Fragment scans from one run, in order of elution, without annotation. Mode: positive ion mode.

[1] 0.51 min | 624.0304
393.969;3, 415.970;2, 455.985;3, 475.991;3, 477.987;5, 540.004;13, 558.014;4, 622.028;100, 624.031;2

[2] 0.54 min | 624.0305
331.952;2, 393.968;4, 413.975;2, 415.970;2, 455.984;3, 475.991;4, 477.987;7, 540.003;16, 558.013;5, 622.028;100, 624.029;3

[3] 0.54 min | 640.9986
125.990;7, 186.962;10, 226.052;6, 228.917;7, 247.988;6, 248.975;7, 250.914;6, 264.830;7, 280.974;7, 287.962;7, 290.998;7, 297.987;6, 315.910;6, 329.946;7, 351.952;9, 394.961;6, 455.991;7, 465.492;9, 495.970;7, 519.995;7, 539.000;6, 539.997;8, 569.200;6, 582.020;11, 601.876;7, 602.015;100, 602.115;6, 603.014;12, 603.060;7, 619.960;9, 638.983;8

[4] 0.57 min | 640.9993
123.993;6, 179.874;6, 217.054;6, 238.873;6, 254.931;6, 272.794;6, 278.122;6, 297.987;7, 305.139;8, 309.990;8, 319.982;6, 361.091;7, 371.971;8, 373.962;10, 414.950;7, 435.993;6, 436.042;6, 452.842;7, 467.415;6, 501.989;6, 518.003;14, 522.015;7, 562.012;13, 579.992;6, 582.013;8, 583.020;9, 601.959;7, 602.019;100, 602.089;16, 603.020;24, 604.028;9, 617.952;8, 620.956;7, 622.033;14, 622.086;7, 637.967;14

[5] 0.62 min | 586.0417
168.000;7, 182.977;6, 232.938;6, 235.863;6, 236.095;7, 238.959;6, 287.940;11, 290.001;6, 290.933;6, 311.937;7, 329.929;8, 329.962;6, 331.948;9, 336.941;11, 349.963;6, 356.865;7, 393.966;15, 401.184;11, 411.179;6, 413.973;8, 428.957;7, 433.982;7, 443.274;7, 455.979;21, 464.819;6, 467.853;7, 468.507;10, 475.994;9, 478.003;7, 494.003;13, 497.104;6, 497.219;8, 558.013;100, 559.010;15, 560.126;10, 586.047;28

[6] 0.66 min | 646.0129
129.046;5, 210.048;6, 280.018;7, 295.187;7, 318.977;6, 328.256;7, 334.127;6, 338.838;7, 339.211;7, 365.132;6, 368.013;7, 378.926;7, 379.933;6, 426.072;8, 434.209;7, 454.772;6, 465.796;5, 469.984;9, 476.887;6, 476.991;8, 505.748;5, 513.092;5, 551.835;7, 561.148;7, 566.079;7, 570.063;6, 582.031;9, 599.430;9, 602.081;6, 602.490;9, 604.947;6, 622.021;13, 624.984;11, 641.960;6, 644.005;100, 644.142;7

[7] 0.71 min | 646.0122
131.095;8, 176.092;8, 229.872;6, 295.193;6, 307.951;8, 320.188;8, 323.223;7, 325.012;8, 329.178;9, 336.963;6, 337.197;6, 339.240;9, 340.930;7, 358.820;7, 380.902;7, 384.792;10, 386.045;7, 390.082;8, 403.404;10, 405.027;6, 416.034;8, 425.165;7, 442.483;10, 455.990;6, 474.009;7, 489.976;6, 492.770;6, 513.988;6, 549.069;6, 575.205;7, 586.083;6, 602.005;12, 619.946;7, 640.982;8, 644.008;100, 646.020;7

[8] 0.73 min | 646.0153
156.084;9, 184.974;7, 244.124;9, 256.906;9, 299.973;6, 312.977;9, 322.854;7, 337.266;11, 342.264;10, 342.930;6, 345.881;5, 349.993;8, 359.235;7, 368.918;6, 387.147;7, 393.146;7, 417.998;5, 424.125;11, 453.184;9, 456.992;5, 457.069;7, 485.941;6, 522.827;6, 528.739;5, 539.978;9, 567.058;6, 574.133;5, 574.557;6, 578.442;8, 581.985;5, 584.285;5, 587.195;7, 602.023;15, 619.956;7, 639.956;6, 644.006;100

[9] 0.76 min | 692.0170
145.020;11, 159.009;8, 160.999;7, 163.000;8, 163.027;7, 219.916;8, 263.076;9, 292.923;7, 331.943;7, 337.979;8, 356.828;7, 362.014;10, 370.010;7, 380.650;9, 388.885;9, 391.964;7, 412.183;8, 413.970;9, 477.985;8, 540.006;10, 582.019;11, 590.210;11, 602.016;22, 602.120;11, 618.981;7, 622.027;100, 623.028;24, 626.426;7, 626.984;8, 637.956;7, 648.981;8, 649.460;8, 657.989;10, 662.053;8, 673.955;7, 676.069;9

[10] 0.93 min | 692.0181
97.992;10, 116.003;11, 140.993;8, 145.013;8, 159.005;10, 161.005;11, 273.133;9, 314.921;9, 331.939;8, 341.073;11, 345.874;9, 372.197;9, 372.377;9, 379.019;9, 382.011;11, 483.814;9, 519.997;12, 520.984;10, 521.987;11, 540.006;15, 540.140;8, 558.035;8, 567.930;9, 602.024;16, 603.026;8, 622.024;100, 622.088;13, 623.028;12, 623.034;14, 626.028;10, 631.941;9, 636.978;9, 637.974;9, 639.464;8, 667.979;8, 687.993;9

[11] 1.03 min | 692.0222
97.991;12, 100.073;9, 133.967;12, 148.980;10, 159.003;9, 161.002;10, 163.026;10, 177.018;9, 177.975;9, 182.029;13, 194.064;10, 248.984;9, 257.981;9, 341.059;10, 379.023;10, 389.035;11, 412.965;9, 446.191;9, 479.064;8, 498.994;11, 520.001;13, 522.246;10, 539.995;16, 552.695;10, 577.974;9, 582.017;22, 602.013;17, 602.095;8, 608.144;8, 608.924;9, 609.473;11, 622.022;100, 623.029;18, 637.113;8, 665.951;9, 679.992;10

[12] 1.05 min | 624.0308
331.952;2, 393.969;4, 413.974;3, 415.971;3, 455.985;3, 475.991;4, 477.986;8, 540.003;17, 541.006;2, 558.014;5, 622.029;100, 624.030;3

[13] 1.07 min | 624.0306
331.951;3, 393.968;4, 413.974;3, 415.969;2, 455.984;4, 475.990;4, 477.986;7, 540.003;18, 558.013;6, 622.029;100, 624.029;3

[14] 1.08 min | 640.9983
211.916;7, 241.059;5, 248.973;7, 266.933;6, 269.942;6, 284.919;7, 289.942;6, 290.924;6, 303.187;6, 308.003;7, 328.995;6, 331.956;6, 355.196;5, 416.967;6, 431.051;6, 435.997;8, 436.985;6, 462.849;6, 477.991;7, 482.027;6, 496.969;5, 503.168;6, 518.023;10, 520.857;5, 539.999;10, 542.000;5, 562.013;10, 582.012;11, 583.048;7, 600.950;5, 602.019;100, 603.021;13, 617.951;6, 637.974;8

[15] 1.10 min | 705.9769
191.022;7, 309.953;8, 324.854;7, 382.818;7, 391.901;6, 478.334;8, 506.893;7, 511.675;8, 511.738;7, 516.443;8, 517.035;8, 517.997;6, 518.052;7, 538.005;7, 555.936;6, 562.007;6, 571.213;8, 582.010;24, 585.193;6, 602.018;51, 603.025;26, 617.960;8, 619.120;9, 622.031;16, 644.007;31, 644.132;17, 645.005;9, 665.950;10, 677.992;7, 683.023;8, 685.966;20, 693.636;7, 697.993;6, 698.980;7, 703.984;12, 705.976;100

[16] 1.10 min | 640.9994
167.998;7, 255.938;8, 276.996;7, 298.990;8, 311.997;7, 317.987;9, 320.011;7, 328.948;7, 330.923;7, 341.011;7, 383.191;7, 384.843;8, 391.967;13, 404.979;8, 415.963;9, 447.141;9, 455.137;7, 455.983;17, 457.983;8, 498.341;7, 517.997;12, 518.070;7, 538.015;7, 540.020;7, 541.997;12, 562.018;18, 564.000;7, 582.011;17, 602.019;100, 603.017;37, 604.017;9, 617.959;10, 619.950;13, 631.007;7, 637.978;15, 638.981;7

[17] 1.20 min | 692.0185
115.998;9, 141.000;16, 145.014;8, 163.006;9, 239.956;9, 248.978;8, 269.936;10, 331.960;12, 333.946;10, 337.208;11, 339.043;10, 351.948;8, 358.708;10, 360.072;8, 374.986;10, 381.008;10, 393.963;8, 441.230;10, 475.993;9, 477.984;20, 492.545;8, 519.992;10, 529.782;8, 538.829;8, 539.993;34, 540.039;15, 541.000;8, 579.950;10, 598.968;9, 602.021;33, 615.954;10, 616.980;9, 622.022;100, 622.114;9, 623.023;19, 659.963;8

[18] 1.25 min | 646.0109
163.989;11, 250.951;10, 289.095;8, 307.216;10, 328.944;10, 329.175;8, 332.001;7, 337.135;10, 339.230;7, 339.285;15, 352.960;8, 355.219;8, 357.230;8, 359.785;7, 365.950;9, 375.942;7, 398.926;12, 402.910;8, 407.868;8, 416.180;9, 455.146;9, 465.153;8, 467.158;7, 468.843;7, 473.992;13, 477.973;10, 505.757;9, 564.005;8, 582.000;13, 599.771;15, 601.359;11, 625.119;7, 641.987;8, 643.890;9, 643.935;12, 644.007;100

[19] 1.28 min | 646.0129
248.852;8, 295.187;9, 312.137;7, 330.959;10, 335.863;10, 337.208;9, 338.187;7, 341.236;7, 343.188;7, 347.888;10, 348.912;11, 351.926;7, 355.886;7, 358.802;6, 374.032;8, 380.926;7, 386.791;7, 393.170;9, 398.878;8, 404.823;7, 418.117;7, 463.046;7, 476.098;10, 477.760;6, 481.770;8, 505.176;8, 521.302;7, 522.192;7, 539.992;8, 575.883;7, 592.879;6, 602.020;8, 644.009;100, 644.267;8, 644.480;7, 646.022;10

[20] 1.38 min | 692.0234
140.011;11, 143.002;10, 159.008;12, 162.048;9, 174.038;9, 185.946;9, 186.891;10, 246.285;12, 272.988;9, 291.099;12, 343.663;9, 354.855;10, 379.027;10, 380.029;11, 381.003;10, 406.404;9, 410.232;9, 419.935;8, 519.850;8, 519.993;14, 538.015;12, 539.994;28, 540.112;10, 542.017;10, 543.128;11, 558.027;10, 602.014;26, 621.397;10, 622.027;100, 623.022;31, 624.031;9, 625.039;9, 640.998;13, 649.491;12, 676.927;9, 679.982;11

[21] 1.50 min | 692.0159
140.996;10, 159.008;7, 173.074;8, 175.047;7, 177.016;14, 191.969;8, 202.011;7, 252.213;7, 276.934;7, 318.001;9, 319.201;7, 331.206;8, 331.962;7, 359.201;7, 380.015;8, 380.848;7, 407.981;7, 457.984;7, 477.992;11, 496.878;8, 518.994;8, 540.000;22, 541.000;13, 541.998;7, 562.005;7, 571.028;7, 602.021;21, 614.115;7, 619.068;7, 622.025;100, 623.035;11, 623.108;8, 624.041;7, 638.971;7, 659.984;7, 675.956;7

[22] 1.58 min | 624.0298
331.951;2, 393.968;4, 413.974;2, 415.970;2, 455.984;3, 475.990;3, 477.986;6, 540.004;15, 558.014;6, 622.029;100, 624.030;3

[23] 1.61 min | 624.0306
331.952;2, 393.968;4, 413.974;3, 415.970;2, 455.985;4, 475.991;4, 477.987;6, 540.004;18, 558.013;6, 622.029;100, 624.031;3

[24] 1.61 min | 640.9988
134.015;7, 186.964;7, 237.989;7, 247.925;7, 264.907;6, 291.944;11, 296.993;7, 307.983;7, 317.991;7, 333.234;7, 339.006;7, 373.767;9, 373.956;8, 375.892;7, 391.967;10, 396.955;9, 405.916;7, 455.985;17, 507.533;7, 517.997;18, 519.009;7, 519.998;9, 521.986;12, 538.015;14, 539.999;17, 558.007;7, 562.012;16, 580.515;11, 582.013;8, 599.951;10, 602.018;100, 603.019;22, 617.975;11, 619.956;11, 622.029;10, 637.965;14

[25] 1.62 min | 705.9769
245.935;11, 252.917;11, 281.948;9, 337.203;17, 340.824;10, 387.847;9, 393.024;10, 394.961;10, 432.823;9, 443.776;10, 455.988;9, 475.985;9, 476.979;8, 502.838;11, 517.995;23, 525.208;9, 530.821;10, 540.001;13, 562.017;13, 565.093;9, 571.208;10, 579.974;9, 582.010;40, 602.017;90, 602.081;13, 617.965;13, 622.030;29, 635.975;9, 637.951;12, 644.003;49, 645.022;19, 658.009;9, 677.989;12, 685.968;18, 703.989;15, 705.979;100

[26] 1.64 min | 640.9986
125.992;8, 166.042;7, 188.001;6, 261.074;7, 267.041;6, 290.922;11, 297.991;7, 300.971;6, 329.975;7, 331.049;6, 391.973;6, 393.969;13, 415.003;6, 455.987;6, 460.983;6, 486.130;6, 517.935;6, 518.002;11, 519.996;6, 521.974;6, 537.994;13, 538.077;6, 540.002;8, 542.002;6, 562.004;10, 582.011;7, 602.018;100, 602.130;9, 603.023;15, 617.969;7, 635.985;6, 637.973;6, 637.990;8

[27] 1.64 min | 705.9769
265.911;7, 326.950;6, 343.195;7, 373.959;10, 444.971;6, 453.290;10, 456.997;8, 460.791;7, 461.687;7, 465.874;8, 488.425;9, 489.770;7, 493.949;7, 497.986;7, 521.985;6, 529.961;7, 538.003;9, 542.087;8, 561.995;7, 582.010;18, 584.010;7, 586.743;9, 602.015;78, 604.026;9, 622.026;30, 637.986;13, 644.006;26, 645.004;11, 654.948;7, 665.966;9, 685.970;23, 686.058;6, 686.979;9, 697.995;8, 703.980;9, 705.975;100

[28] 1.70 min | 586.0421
140.897;12, 140.998;10, 208.961;13, 216.864;12, 267.990;11, 269.995;11, 287.944;9, 299.987;11, 304.938;12, 306.057;11, 317.176;11, 321.214;12, 328.033;10, 329.962;14, 349.978;12, 350.019;9, 352.948;11, 359.167;10, 371.059;11, 393.965;30, 396.888;10, 413.976;11, 416.959;13, 443.165;10, 454.785;10, 475.991;27, 476.993;17, 477.791;12, 484.768;10, 496.001;10, 498.182;11, 520.295;10, 534.891;12, 558.010;100, 559.016;25, 586.042;57

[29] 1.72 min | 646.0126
107.076;6, 110.071;8, 176.966;7, 204.969;6, 231.082;8, 257.997;8, 291.096;7, 294.921;8, 295.194;9, 302.347;10, 307.149;9, 344.308;8, 346.196;6, 347.195;6, 363.854;8, 379.918;6, 397.965;8, 399.164;10, 430.078;6, 436.844;6, 463.902;7, 472.180;7, 485.372;7, 490.778;8, 511.077;9, 532.898;6, 545.452;7, 581.995;6, 584.050;6, 591.239;8, 602.035;14, 603.011;6, 605.779;6, 627.736;7, 628.204;6, 644.012;100

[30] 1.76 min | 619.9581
125.992;3, 248.979;2, 269.935;4, 274.930;3, 287.944;3, 289.942;7, 290.925;4, 291.937;3, 309.951;2, 311.945;3, 329.956;3, 331.951;9, 333.947;3, 349.962;3, 351.958;9, 352.942;3, 353.954;4, 354.939;2, 371.964;3, 373.962;4, 391.972;3, 393.968;21, 395.963;4, 411.979;2, 413.974;12, 415.970;12, 455.985;17, 457.980;5, 475.991;18, 477.986;36, 478.984;3, 540.003;100, 541.006;9, 558.014;27, 559.015;3, 602.021;2

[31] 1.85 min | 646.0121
213.012;7, 213.973;7, 243.913;6, 258.850;8, 260.831;7, 278.872;7, 288.967;8, 310.153;7, 327.216;7, 337.205;7, 339.213;7, 358.226;8, 361.688;8, 362.975;9, 374.132;7, 376.883;8, 382.235;7, 384.227;7, 397.082;8, 424.920;7, 455.986;8, 477.217;8, 483.071;8, 491.725;7, 516.010;7, 517.325;7, 531.133;8, 535.250;7, 542.006;9, 602.012;10, 611.011;10, 622.012;7, 623.947;11, 644.010;100, 644.102;7, 646.015;10

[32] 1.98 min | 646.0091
135.122;13, 184.027;6, 249.037;7, 292.750;11, 313.206;6, 319.943;8, 340.208;6, 343.184;6, 364.939;7, 371.971;12, 416.034;6, 421.089;8, 432.965;6, 433.125;6, 467.196;6, 469.162;8, 478.147;8, 492.073;6, 501.991;6, 516.836;6, 517.347;8, 519.918;7, 543.147;6, 561.332;7, 564.907;7, 583.008;8, 592.724;8, 602.004;8, 622.022;8, 623.019;8, 643.472;7, 644.008;100, 644.087;7, 644.137;7, 644.384;6, 646.011;19

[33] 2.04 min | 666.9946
288.859;2, 418.967;3, 457.972;2, 475.984;4, 477.987;4, 539.999;12, 558.015;2, 602.027;2, 622.025;100, 623.028;19, 624.035;5

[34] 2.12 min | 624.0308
331.951;2, 393.969;3, 413.975;2, 415.970;2, 455.985;4, 475.991;3, 477.987;7, 540.004;18, 541.006;2, 558.013;5, 622.029;100, 624.031;3

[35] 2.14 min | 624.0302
331.951;3, 393.968;4, 413.974;2, 415.970;2, 455.985;3, 475.991;4, 477.987;6, 540.004;15, 541.005;2, 558.013;5, 622.029;100, 624.029;3

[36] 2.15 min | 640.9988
127.993;6, 228.974;6, 259.968;7, 310.930;6, 330.012;7, 393.970;15, 415.973;7, 432.001;7, 455.983;9, 459.973;6, 475.993;12, 477.026;6, 518.001;15, 519.016;7, 519.998;11, 539.996;16, 542.007;10, 546.400;6, 559.163;6, 560.701;7, 560.790;7, 562.004;9, 582.008;13, 597.949;6, 601.828;7, 602.018;100, 603.016;13, 617.969;7, 637.971;13

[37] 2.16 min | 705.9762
158.965;11, 292.947;11, 300.049;9, 306.902;10, 313.942;8, 320.192;9, 337.200;8, 396.041;9, 431.960;9, 476.965;8, 498.927;9, 511.873;10, 512.696;9, 520.009;13, 540.016;9, 553.792;10, 555.944;9, 557.148;8, 560.913;9, 562.010;13, 582.012;22, 602.017;60, 603.020;19, 622.030;15, 637.960;8, 643.013;11, 644.009;55, 645.008;8, 659.962;10, 665.950;9, 666.003;9, 667.990;9, 677.967;22, 685.980;23, 703.979;11, 705.978;100

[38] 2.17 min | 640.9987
72.098;8, 248.975;7, 270.917;8, 288.984;8, 290.008;7, 308.988;10, 309.960;9, 309.985;7, 330.952;8, 393.974;23, 409.066;8, 414.977;8, 448.045;9, 455.988;13, 458.954;7, 479.979;7, 501.977;8, 512.399;9, 518.000;8, 519.998;8, 530.272;8, 540.008;19, 540.320;7, 542.000;7, 562.001;7, 577.138;8, 582.020;27, 596.441;7, 598.978;8, 599.945;10, 602.018;100, 603.026;27, 604.021;8, 617.958;11, 620.971;7, 637.970;12

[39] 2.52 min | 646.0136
228.034;9, 231.170;10, 248.987;10, 282.977;11, 285.920;8, 290.933;8, 298.983;9, 319.187;14, 319.990;13, 321.963;6, 329.200;7, 331.053;12, 339.233;11, 340.223;9, 341.224;9, 342.095;10, 351.975;7, 357.226;7, 369.292;7, 382.950;8, 423.135;7, 439.891;6, 469.162;8, 477.165;7, 501.154;9, 512.683;10, 559.012;7, 562.001;6, 563.014;7, 567.007;6, 582.015;7, 602.025;13, 605.109;7, 622.052;7, 644.008;100, 646.008;8

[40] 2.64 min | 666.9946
393.961;4, 395.981;2, 455.980;5, 475.988;3, 477.988;4, 517.993;3, 540.001;12, 541.002;2, 558.015;3, 602.029;3, 602.959;2, 622.026;100, 622.113;5, 623.028;19, 624.032;2

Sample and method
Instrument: maXis
Study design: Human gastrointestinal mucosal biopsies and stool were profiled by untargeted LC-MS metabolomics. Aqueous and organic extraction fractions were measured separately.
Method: aqueous extract, maXis
Run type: blank
Data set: Human dataset
Tags: Human, Gastrointestinal tract
